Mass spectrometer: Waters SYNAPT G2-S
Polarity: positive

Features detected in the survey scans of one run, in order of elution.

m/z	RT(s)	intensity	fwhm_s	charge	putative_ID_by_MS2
390.057	168	5.0e3	20	-
411.200	168	4.5e3	15	-
207.100	168	3.8e3	86	-
216.062	168	3.1e3	20	-
121.065	168	2.7e3	86	-
373.147	168	2.5e3	20	-
121.029	173	5.6e5	15	-
153.054	173	7.5e3	17	-
239.125	173	7.5e3	24	-
134.060	173	7.4e3	29	-
230.079	173	7.0e3	32	-
148.076	173	5.9e3	28	-
330.226	173	5.1e3	15	-
249.109	173	4.1e3	15	-
167.070	173	2.6e3	24	-
315.123	177	7.3e3	37	-
307.115	177	3.8e3	20	-
265.104	177	3.1e3	45	-
272.185	180	8.4e4	12	1
279.131	180	7.8e4	15	-
427.192	180	4.2e4	15	-
305.110	180	3.5e4	32	-
344.206	180	2.0e4	15	-
175.148	180	1.4e4	20	-
130.050	180	9.1e3	15	-
133.101	180	8.8e3	15	-
359.130	180	7.7e3	12	-
221.078	180	6.2e3	15	-
137.060	180	5.6e3	15	-
235.095	180	2.5e3	20	-
239.089	185	1.8e4	20	-
197.080	185	8.3e3	24	-
311.182	185	5.8e3	13	-
316.211	185	2.6e3	24	-
399.125	188	6.2e3	25	1
151.075	188	5.4e3	17	-
359.166	188	4.3e3	17	-
453.208	188	2.9e3	45	-
211.131	188	2.6e3	17	-
191.070	193	1.3e4	21	-	C11H11O3+
265.143	193	3.4e3	21	-
463.155	197	1.3e4	28	-
291.131	197	1.1e4	13	-
449.177	197	5.9e3	17	-
269.149	197	5.4e3	13	-
247.132	197	4.6e3	20	-
365.120	197	4.0e3	28	-
423.161	197	3.4e3	40	-
107.049	197	3.1e3	25	-
229.122	197	2.8e3	20	-
187.112	197	2.6e3	17	-
272.185	201	5.0e4	28	-
330.227	201	5.0e4	15	1
177.055	201	5.3e3	28	-
301.079	201	3.9e3	17	-
219.064	201	3.8e3	20	-
415.136	201	2.6e3	25	-
173.133	201	2.3e3	12	-
284.185	205	7.0e4	17	-
345.151	205	2.5e4	20	1
327.104	205	2.5e4	15	1
427.155	205	1.2e4	17	1
473.197	205	1.2e4	20	-
483.145	205	1.2e4	45	-
199.021	205	1.0e4	17	-
267.122	205	8.7e3	17	-
387.161	205	5.2e3	25	-
287.146	205	4.1e3	20	-
385.145	208	2.3e4	15	1
305.185	208	9.9e3	15	1
165.091	208	5.8e3	12	-
209.115	208	4.1e3	15	-
239.125	208	3.3e3	15	-
180.102	208	2.7e3	20	-
407.129	208	2.5e3	28	-
429.117	208	2.3e3	33	-
346.222	213	2.0e4	20	1
369.151	213	9.3e3	16	-
181.086	213	7.8e3	23	-
135.080	213	4.2e3	16	-
235.168	213	3.7e3	13	-
237.043	213	3.2e3	20	-
429.184	213	2.9e3	20	-
455.223	213	2.7e3	53	-
411.197	217	3.7e4	16	1
462.232	217	1.0e4	21	1
447.196	217	3.3e3	28	1
469.177	217	3.2e3	25	-
170.060	221	6.5e5	13	-
115.054	221	2.4e4	16	-
367.136	221	3.3e3	16	-
316.211	221	2.4e3	20	-
471.218	225	5.5e3	16	-
191.143	225	5.3e3	28	-
359.130	225	4.2e3	20	-
133.101	225	3.8e3	16	-
349.089	225	2.9e3	20	-
209.153	225	2.6e3	33	-
483.145	230	1.5e4	23	1
130.065	230	7.8e3	15	-
